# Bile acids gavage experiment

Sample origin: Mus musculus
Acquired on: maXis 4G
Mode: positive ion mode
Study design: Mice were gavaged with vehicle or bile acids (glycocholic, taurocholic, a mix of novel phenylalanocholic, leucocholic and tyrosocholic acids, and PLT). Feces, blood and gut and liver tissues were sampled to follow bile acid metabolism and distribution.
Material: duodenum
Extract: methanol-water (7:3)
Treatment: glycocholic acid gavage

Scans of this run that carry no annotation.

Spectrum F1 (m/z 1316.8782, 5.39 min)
373.270 | 28
464.277 | 90
465.282 | 29
482.290 | 183
483.297 | 66
500.222 | 21
500.302 | 999
501.304 | 279
502.304 | 81
817.591 | 29
908.592 | 427
909.596 | 242
910.597 | 123
911.602 | 31

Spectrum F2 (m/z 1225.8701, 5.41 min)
355.260 | 210
356.264 | 39
373.271 | 720
374.275 | 193
375.277 | 28
391.282 | 71
392.288 | 24
781.561 | 29
782.560 | 22
799.571 | 138
800.573 | 78
817.581 | 999
818.583 | 509
819.586 | 142
820.589 | 21

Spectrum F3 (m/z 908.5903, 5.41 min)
464.280 | 999
465.284 | 293
466.285 | 77
482.292 | 336
483.294 | 99
484.296 | 25
500.302 | 387
501.306 | 124
502.305 | 38

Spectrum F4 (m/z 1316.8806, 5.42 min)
464.280 | 87
465.278 | 39
482.294 | 133
483.295 | 53
500.302 | 999
501.305 | 260
502.305 | 77
908.594 | 353
909.593 | 201
910.594 | 80

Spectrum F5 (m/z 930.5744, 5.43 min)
355.262 | 28
356.260 | 35
373.271 | 22
397.273 | 61
464.283 | 120
465.281 | 76
466.277 | 46
482.291 | 25
483.289 | 42
486.264 | 42
500.300 | 68
501.315 | 57
502.303 | 38
504.272 | 201
505.277 | 70
520.260 | 26
522.284 | 999
523.287 | 357
524.284 | 95

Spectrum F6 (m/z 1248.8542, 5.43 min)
356.266 | 102
373.274 | 253
374.276 | 101
426.321 | 644
427.325 | 504
428.328 | 127
429.331 | 124
431.273 | 465
432.288 | 176
433.283 | 104
488.263 | 114
817.597 | 134
818.583 | 646
819.586 | 536
820.584 | 154
834.617 | 86
835.605 | 284
836.623 | 285
837.610 | 126
839.566 | 999
840.571 | 603
841.568 | 184

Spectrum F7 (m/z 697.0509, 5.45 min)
86.098 | 105
143.082 | 99
175.118 | 68
197.129 | 69
215.138 | 90
242.150 | 387
243.134 | 198
246.155 | 56
302.133 | 67
317.192 | 58
327.236 | 55
355.232 | 139
415.215 | 59
431.234 | 131
484.275 | 169
488.256 | 999
489.259 | 260
559.294 | 737
560.295 | 201
647.338 | 98
672.376 | 317
673.381 | 127

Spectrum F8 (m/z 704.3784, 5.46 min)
86.098 | 94
143.081 | 137
175.118 | 156
185.165 | 89
197.126 | 263
215.142 | 74
242.148 | 631
243.138 | 275
246.158 | 115
317.190 | 84
327.235 | 118
355.229 | 239
356.217 | 69
431.233 | 111
464.282 | 117
484.276 | 188
488.256 | 999
489.259 | 252
559.295 | 635
560.297 | 260
672.372 | 215
673.375 | 86

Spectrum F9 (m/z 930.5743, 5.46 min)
91.055 | 30
200.097 | 31
235.107 | 31
355.262 | 45
357.275 | 29
373.276 | 45
397.263 | 41
464.278 | 48
465.285 | 89
466.285 | 36
482.297 | 39
500.303 | 84
501.301 | 29
502.301 | 69
504.287 | 58
505.275 | 29
522.286 | 999
523.285 | 388
524.295 | 112
525.274 | 40
538.250 | 33
544.260 | 38

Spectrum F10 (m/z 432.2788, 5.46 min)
85.030 | 385
109.068 | 168
109.101 | 179
119.086 | 162
125.100 | 156
133.104 | 341
145.104 | 315
147.117 | 401
161.125 | 208
173.133 | 267
186.139 | 191
201.162 | 162
213.164 | 172
227.176 | 202
255.208 | 256
293.191 | 179
316.165 | 196
325.247 | 189
413.297 | 246
414.285 | 189
430.306 | 204
432.275 | 999

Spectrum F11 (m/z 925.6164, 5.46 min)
102.060 | 38
159.094 | 63
462.255 | 72
463.259 | 34
464.279 | 371
465.281 | 162
466.274 | 46
480.272 | 47
481.280 | 41
482.293 | 228
483.303 | 124
498.289 | 74
499.286 | 49
500.301 | 418
501.310 | 177
504.283 | 73
516.287 | 36
518.336 | 38
522.287 | 177
922.016 | 999
923.009 | 323
924.029 | 76

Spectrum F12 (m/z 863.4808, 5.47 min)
223.190 | 72
242.146 | 83
246.156 | 201
300.159 | 65
317.195 | 122
431.245 | 88
455.195 | 72
464.280 | 999
465.289 | 388
466.275 | 77
482.283 | 102
483.295 | 82
484.275 | 79
488.255 | 82
489.225 | 62
497.258 | 63
500.294 | 106
501.310 | 103
559.288 | 201
647.349 | 92
672.373 | 63
801.403 | 114

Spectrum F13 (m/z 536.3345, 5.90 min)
104.108 | 203
108.009 | 56
125.001 | 73
128.074 | 64
134.999 | 75
148.004 | 236
158.118 | 56
159.118 | 80
184.045 | 98
184.072 | 999
185.073 | 89
201.168 | 58
222.097 | 58
227.179 | 77
270.056 | 60
284.939 | 56
310.984 | 67
342.232 | 53
377.250 | 66
408.229 | 56
462.286 | 57
472.253 | 66

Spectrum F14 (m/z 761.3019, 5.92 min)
135.006 | 63
140.068 | 55
149.088 | 65
184.073 | 650
187.141 | 64
201.122 | 67
215.145 | 64
229.113 | 62
244.157 | 56
258.153 | 60
265.118 | 103
299.137 | 999
300.149 | 221
311.195 | 62
314.164 | 65
345.185 | 54
350.201 | 58
475.166 | 279
490.307 | 65
501.757 | 59
583.250 | 78
584.264 | 105

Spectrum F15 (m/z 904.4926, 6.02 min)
104.109 | 133
105.114 | 21
179.106 | 23
201.125 | 23
268.258 | 23
431.215 | 170
432.218 | 35
438.197 | 25
490.288 | 999
491.293 | 230
492.286 | 44

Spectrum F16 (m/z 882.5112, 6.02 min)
84.044 | 26
104.110 | 107
139.116 | 24
184.072 | 159
211.140 | 24
223.102 | 23
235.130 | 24
300.994 | 21
304.177 | 25
313.195 | 20
391.167 | 21
437.192 | 68
450.298 | 51
468.307 | 999
469.309 | 190
490.286 | 85
544.276 | 23
580.325 | 21
719.381 | 22
772.449 | 21

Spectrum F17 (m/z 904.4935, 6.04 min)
86.097 | 28
104.108 | 315
193.053 | 25
201.122 | 29
213.153 | 28
313.209 | 29
318.144 | 24
431.171 | 41
431.212 | 302
432.216 | 35
433.227 | 27
437.187 | 45
453.151 | 27
474.289 | 27
487.329 | 26
490.289 | 999
491.293 | 262
492.233 | 24
492.287 | 42
493.285 | 28
505.230 | 37
564.310 | 26

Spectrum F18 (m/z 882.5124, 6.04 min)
102.047 | 55
104.108 | 286
108.089 | 63
120.081 | 88
136.081 | 97
143.119 | 56
184.072 | 304
223.172 | 62
284.127 | 71
357.236 | 55
430.256 | 55
431.223 | 93
437.192 | 183
438.193 | 106
450.291 | 66
468.307 | 999
469.308 | 250
470.312 | 125
490.293 | 78
505.222 | 70
540.309 | 92
564.305 | 97

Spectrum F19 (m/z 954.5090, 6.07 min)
86.098 | 79
104.109 | 67
159.091 | 53
184.074 | 327
335.258 | 136
336.254 | 155
454.224 | 50
458.270 | 92
459.256 | 64
476.274 | 530
477.275 | 109
481.162 | 46
481.230 | 164
482.239 | 45
516.302 | 135
517.300 | 55
540.305 | 999
541.309 | 403
542.331 | 209
543.321 | 100
564.315 | 55
886.605 | 50

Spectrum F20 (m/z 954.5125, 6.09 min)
85.047 | 48
104.106 | 213
105.110 | 56
184.073 | 163
187.110 | 44
317.190 | 43
335.264 | 50
384.199 | 48
458.259 | 65
473.226 | 44
476.276 | 177
477.289 | 112
481.236 | 229
482.232 | 85
516.312 | 90
518.308 | 56
534.323 | 53
540.232 | 78
540.304 | 999
541.307 | 308
542.321 | 59
564.307 | 54

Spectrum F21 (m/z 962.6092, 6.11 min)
104.107 | 67
184.077 | 25
481.224 | 97
482.241 | 33
516.305 | 41
518.315 | 31
540.222 | 28
540.306 | 999
541.310 | 268
542.320 | 263
543.328 | 69
564.312 | 33

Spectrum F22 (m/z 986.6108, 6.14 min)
104.110 | 96
136.081 | 68
147.087 | 33
184.075 | 60
452.279 | 49
474.260 | 38
481.238 | 51
495.330 | 32
505.231 | 155
506.232 | 29
518.327 | 34
519.338 | 29
524.309 | 32
540.303 | 195
541.300 | 36
542.318 | 48
564.239 | 33
564.301 | 999
565.307 | 356
566.303 | 66
567.300 | 28
627.386 | 29

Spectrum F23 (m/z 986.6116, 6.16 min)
104.108 | 92
184.073 | 113
457.228 | 27
476.310 | 30
494.322 | 999
495.325 | 220
496.316 | 22
508.337 | 22
516.307 | 117
517.315 | 24
540.307 | 64
564.298 | 68
565.313 | 23

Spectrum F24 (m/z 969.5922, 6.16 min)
104.108 | 244
149.084 | 46
171.110 | 57
184.072 | 279
185.072 | 85
232.104 | 40
450.777 | 41
453.284 | 39
457.223 | 115
476.310 | 93
494.322 | 701
495.319 | 148
507.323 | 51
516.241 | 78
516.302 | 999
517.312 | 265
518.322 | 734
519.324 | 179
520.261 | 37
520.337 | 73
540.311 | 116
541.313 | 40

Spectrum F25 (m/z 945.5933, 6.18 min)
104.109 | 86
105.110 | 26
184.075 | 94
230.135 | 27
245.072 | 22
410.280 | 21
452.314 | 53
457.231 | 31
476.320 | 26
494.322 | 999
495.327 | 244
496.327 | 91
497.311 | 20
516.299 | 271
517.308 | 39
518.320 | 51
550.247 | 20
551.239 | 21
655.284 | 20
795.286 | 20
817.520 | 24
938.902 | 22

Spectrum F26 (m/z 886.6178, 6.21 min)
104.109 | 139
184.073 | 135
457.226 | 25
476.313 | 45
494.322 | 999
495.325 | 166
496.330 | 64
516.304 | 82

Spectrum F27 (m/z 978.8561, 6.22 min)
136.079 | 76
175.119 | 225
243.138 | 132
246.154 | 191
302.134 | 82
317.192 | 223
318.195 | 84
337.275 | 117
356.192 | 297
431.239 | 254
488.250 | 999
489.255 | 491
494.322 | 322
500.270 | 163
516.305 | 508
518.314 | 90
559.292 | 477
588.319 | 84
672.381 | 254
801.414 | 94
802.435 | 100
914.502 | 91

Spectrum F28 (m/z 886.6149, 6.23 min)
104.109 | 102
184.071 | 185
185.073 | 27
337.274 | 44
338.281 | 31
409.337 | 41
457.229 | 63
476.314 | 34
477.302 | 22
494.322 | 999
495.325 | 176
496.313 | 25
516.313 | 131
517.230 | 24
517.295 | 31
668.428 | 22

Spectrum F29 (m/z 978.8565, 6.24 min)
175.120 | 40
246.152 | 101
247.161 | 50
296.159 | 32
317.186 | 40
337.277 | 90
338.274 | 39
356.191 | 65
431.231 | 69
478.296 | 90
479.296 | 43
488.258 | 201
489.258 | 63
494.324 | 91
496.331 | 35
500.273 | 999
501.276 | 306
502.282 | 113
503.291 | 31
516.303 | 70
559.296 | 79
672.375 | 38

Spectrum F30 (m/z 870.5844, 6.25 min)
104.107 | 22
185.103 | 22
337.274 | 999
338.275 | 275
339.277 | 43
478.288 | 247
479.294 | 112
516.302 | 43

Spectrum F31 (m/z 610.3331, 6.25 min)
93.068 | 76
97.102 | 80
100.074 | 53
109.105 | 64
113.062 | 62
122.060 | 298
135.119 | 66
140.072 | 302
158.080 | 341
176.092 | 400
194.105 | 91
220.034 | 169
294.078 | 162
337.270 | 999
338.273 | 245
339.280 | 273
340.288 | 78
399.319 | 221
483.248 | 96
538.286 | 163
556.312 | 93
557.301 | 106

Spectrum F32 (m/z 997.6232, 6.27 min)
184.073 | 644
185.075 | 38
482.322 | 22
494.321 | 40
502.325 | 26
520.338 | 999
521.340 | 282
522.343 | 53

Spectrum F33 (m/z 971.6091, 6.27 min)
101.073 | 35
104.111 | 43
184.072 | 334
337.276 | 47
361.263 | 34
433.236 | 24
476.309 | 55
478.283 | 27
482.315 | 20
483.247 | 25
494.320 | 999
495.328 | 277
496.333 | 101
520.335 | 195
521.340 | 60
542.322 | 130
543.319 | 39

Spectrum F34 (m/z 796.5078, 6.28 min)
86.096 | 113
104.108 | 182
146.983 | 141
184.074 | 999
185.073 | 130
240.096 | 150
283.104 | 48
337.276 | 101
377.165 | 42
457.239 | 153
483.242 | 280
484.249 | 111
485.248 | 45
516.311 | 218
517.310 | 66
520.338 | 165
521.338 | 150
522.344 | 63
542.323 | 341
543.281 | 59
543.318 | 143
544.329 | 61

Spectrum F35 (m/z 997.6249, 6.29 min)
184.072 | 852
185.074 | 45
482.320 | 95
494.322 | 31
502.325 | 24
520.336 | 999
521.339 | 250
522.345 | 53

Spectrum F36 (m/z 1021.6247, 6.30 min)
184.072 | 544
185.073 | 40
504.302 | 21
520.336 | 999
521.340 | 284
522.342 | 54
542.316 | 123
543.321 | 35
544.333 | 87
545.340 | 23

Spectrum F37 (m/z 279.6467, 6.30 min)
86.097 | 397
104.108 | 366
123.079 | 105
125.001 | 762
131.002 | 102
135.130 | 81
149.011 | 164
154.937 | 100
172.952 | 148
175.029 | 147
181.029 | 162
181.925 | 77
184.073 | 999
185.081 | 98
190.965 | 117
195.026 | 80
198.969 | 233
205.944 | 106
213.075 | 77
213.939 | 95
216.978 | 344
240.102 | 287

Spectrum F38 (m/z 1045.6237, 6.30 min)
184.072 | 979
185.075 | 99
186.078 | 28
483.246 | 30
502.326 | 23
503.330 | 21
520.336 | 999
521.339 | 463
522.340 | 192
523.349 | 33
542.318 | 276
543.322 | 85
544.334 | 300
545.339 | 103
566.315 | 43
568.327 | 29
1040.672 | 26
1041.683 | 100
1042.673 | 38

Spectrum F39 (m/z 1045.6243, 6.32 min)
184.072 | 999
185.075 | 84
507.247 | 25
520.336 | 494
521.339 | 245
522.340 | 85
523.351 | 20
542.317 | 126
543.321 | 68
544.337 | 321
545.343 | 91
546.341 | 21
550.324 | 26
566.318 | 291
567.325 | 89
568.337 | 706
569.339 | 255
570.340 | 58
1041.679 | 45

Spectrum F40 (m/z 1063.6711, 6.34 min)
184.072 | 999
185.077 | 42
478.283 | 22
483.245 | 23
502.318 | 27
520.335 | 754
521.339 | 213
522.341 | 41
534.350 | 22
542.320 | 129
543.321 | 52
544.338 | 728
545.339 | 246
546.339 | 51
558.356 | 21
566.320 | 74
590.321 | 74
1061.655 | 37
1063.671 | 340

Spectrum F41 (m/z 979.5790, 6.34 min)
184.072 | 37
216.063 | 32
287.235 | 22
330.280 | 25
337.271 | 218
338.276 | 38
361.271 | 287
362.275 | 73
457.228 | 29
460.279 | 102
461.281 | 25
478.290 | 735
479.295 | 185
480.299 | 26
484.281 | 136
485.285 | 33
500.273 | 288
501.275 | 76
502.291 | 999
503.293 | 255
504.296 | 52
544.337 | 48

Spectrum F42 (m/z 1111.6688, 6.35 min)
184.072 | 999
185.076 | 180
187.107 | 82
337.276 | 82
361.280 | 99
478.286 | 160
479.295 | 141
520.348 | 158
521.340 | 74
542.321 | 252
544.333 | 901
545.344 | 282
566.332 | 210
567.315 | 99
568.341 | 672
569.335 | 296
590.317 | 275
591.332 | 121
610.338 | 120
634.333 | 171
635.331 | 74
1111.676 | 385

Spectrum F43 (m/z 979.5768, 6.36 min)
173.023 | 28
184.073 | 37
198.052 | 27
216.063 | 36
287.236 | 25
337.271 | 248
338.276 | 61
361.271 | 342
362.274 | 83
460.280 | 142
461.276 | 26
478.289 | 787
479.290 | 181
480.294 | 42
484.279 | 153
485.282 | 49
500.271 | 183
501.273 | 39
502.290 | 999
503.292 | 288
504.294 | 70
520.331 | 37

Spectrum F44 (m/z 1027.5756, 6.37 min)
104.106 | 160
184.072 | 336
185.075 | 45
361.273 | 72
385.271 | 110
483.246 | 38
502.294 | 219
503.293 | 87
508.332 | 47
520.337 | 999
521.340 | 762
522.342 | 375
523.347 | 73
524.269 | 43
526.289 | 364
527.293 | 68
542.319 | 497
543.319 | 155
544.333 | 73
545.338 | 65
546.340 | 55
549.277 | 42

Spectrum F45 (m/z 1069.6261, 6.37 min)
104.108 | 317
105.112 | 36
184.073 | 767
185.076 | 44
483.247 | 54
520.336 | 617
521.339 | 464
522.345 | 178
542.321 | 534
543.321 | 149
544.337 | 999
545.343 | 471
546.348 | 226
547.341 | 36
566.325 | 82
568.338 | 431
569.342 | 204
570.340 | 49
590.319 | 48
1064.676 | 79
1065.684 | 189
1066.676 | 93

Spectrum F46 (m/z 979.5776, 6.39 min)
104.109 | 98
142.022 | 34
184.075 | 37
198.052 | 38
337.269 | 175
338.274 | 56
361.271 | 230
362.261 | 85
460.277 | 169
461.283 | 50
461.359 | 33
478.291 | 868
479.290 | 176
484.279 | 115
485.279 | 57
500.264 | 52
502.292 | 999
503.297 | 439
504.304 | 32
520.339 | 397
521.335 | 135
544.334 | 115

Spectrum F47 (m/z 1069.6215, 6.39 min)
104.108 | 132
184.073 | 158
520.337 | 452
521.341 | 444
522.344 | 212
523.349 | 43
542.319 | 230
543.321 | 69
544.337 | 999
545.341 | 632
546.344 | 191
547.348 | 52
566.319 | 111
567.323 | 26
568.338 | 556
569.341 | 172
570.346 | 33
590.320 | 38
1064.678 | 107
1065.679 | 292
1066.682 | 138
1067.686 | 22

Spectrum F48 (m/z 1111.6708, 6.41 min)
104.108 | 198
184.073 | 141
483.248 | 26
520.334 | 87
521.339 | 34
542.315 | 170
543.325 | 54
544.336 | 999
545.339 | 301
546.340 | 49
550.326 | 23
558.350 | 25
566.315 | 131
567.318 | 44
568.336 | 871
569.338 | 269
570.343 | 52
590.318 | 141
591.320 | 49
671.441 | 25
1109.649 | 103
1111.672 | 465

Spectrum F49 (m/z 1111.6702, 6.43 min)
104.109 | 204
184.072 | 137
520.340 | 88
521.339 | 25
531.250 | 25
542.317 | 184
543.322 | 50
544.336 | 999
545.341 | 331
546.343 | 73
550.326 | 23
566.320 | 290
567.324 | 106
568.337 | 840
569.339 | 310
570.341 | 69
590.319 | 205
591.321 | 59
647.435 | 39
671.440 | 56
1109.659 | 115
1111.670 | 441

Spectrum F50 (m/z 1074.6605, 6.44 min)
104.107 | 386
313.276 | 66
454.289 | 133
455.293 | 61
478.288 | 112
520.338 | 561
521.342 | 258
542.318 | 528
543.324 | 100
544.339 | 999
545.343 | 692
546.334 | 154
566.323 | 317
567.323 | 181
568.335 | 461
569.340 | 208
570.347 | 148
590.327 | 109
591.330 | 118
1061.644 | 129
1062.674 | 63
1063.672 | 98

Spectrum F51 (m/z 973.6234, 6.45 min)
104.108 | 49
184.073 | 297
313.270 | 45
488.261 | 24
496.340 | 231
497.344 | 59
502.327 | 21
518.320 | 67
519.320 | 20
520.339 | 999
521.342 | 302
522.345 | 47

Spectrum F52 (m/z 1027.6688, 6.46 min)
104.108 | 300
184.072 | 858
313.272 | 94
459.241 | 92
496.337 | 565
497.331 | 145
498.346 | 68
508.336 | 360
509.339 | 164
518.319 | 712
519.329 | 158
520.338 | 999
521.341 | 361
522.350 | 92
530.322 | 128
542.320 | 319
543.324 | 75
544.332 | 219
566.315 | 65
569.343 | 112
590.326 | 66
1027.672 | 141

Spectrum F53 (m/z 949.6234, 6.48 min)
184.072 | 999
185.076 | 60
478.326 | 24
496.336 | 939
497.342 | 217
498.338 | 36

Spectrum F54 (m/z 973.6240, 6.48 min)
104.108 | 43
136.077 | 37
184.073 | 708
185.072 | 57
246.155 | 42
313.272 | 50
356.190 | 99
431.234 | 77
478.322 | 38
488.253 | 236
489.259 | 62
496.336 | 999
497.338 | 283
498.345 | 51
518.319 | 260
519.324 | 65
520.337 | 496
521.342 | 144
559.292 | 94
672.377 | 48
801.415 | 94
914.505 | 37

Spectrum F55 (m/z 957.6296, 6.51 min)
184.073 | 999
185.076 | 42
478.326 | 23
496.336 | 969
497.342 | 222
498.345 | 29
502.291 | 21
518.321 | 48

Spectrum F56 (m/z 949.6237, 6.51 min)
184.072 | 709
185.075 | 41
478.325 | 25
496.336 | 999
497.340 | 241
498.340 | 47

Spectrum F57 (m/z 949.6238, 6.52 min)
184.072 | 784
185.076 | 40
478.326 | 26
496.337 | 999
497.341 | 245
498.343 | 37

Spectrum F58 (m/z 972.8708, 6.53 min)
184.074 | 27
454.288 | 186
455.292 | 38
488.253 | 27
496.335 | 111
497.332 | 25
518.318 | 564
519.323 | 127
520.337 | 999
521.341 | 279
522.343 | 60

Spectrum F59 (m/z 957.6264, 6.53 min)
184.072 | 999
185.073 | 56
313.273 | 53
361.276 | 76
363.290 | 125
437.285 | 36
454.293 | 167
476.266 | 94
477.278 | 29
496.337 | 701
497.343 | 263
498.335 | 80
502.288 | 180
503.298 | 59
504.340 | 90
506.358 | 64
508.345 | 117
509.330 | 39
518.317 | 233
519.317 | 66
520.347 | 63
546.353 | 66

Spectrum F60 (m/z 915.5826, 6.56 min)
104.107 | 62
155.013 | 80
184.062 | 51
290.294 | 61
308.295 | 78
313.272 | 440
314.279 | 95
315.281 | 87
393.233 | 67
422.329 | 51
424.335 | 82
433.225 | 102
436.277 | 275
436.318 | 59
454.235 | 68
454.289 | 999
455.296 | 158
462.298 | 648
463.296 | 128
476.271 | 324
496.327 | 87
518.327 | 81

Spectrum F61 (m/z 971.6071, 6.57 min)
104.109 | 69
184.070 | 21
459.247 | 57
496.337 | 255
497.344 | 47
518.320 | 999
519.324 | 276
520.334 | 109

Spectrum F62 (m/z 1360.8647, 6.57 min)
436.278 | 33
454.292 | 999
455.290 | 282
456.292 | 54
496.338 | 99
907.579 | 156
908.600 | 119
909.596 | 37

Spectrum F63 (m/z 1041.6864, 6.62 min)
104.107 | 127
184.073 | 133
478.325 | 22
496.338 | 999
497.340 | 219
498.346 | 32
518.320 | 61
544.339 | 48
545.338 | 27
546.354 | 873
547.356 | 271
548.364 | 51
599.436 | 33
649.459 | 20
1041.690 | 370
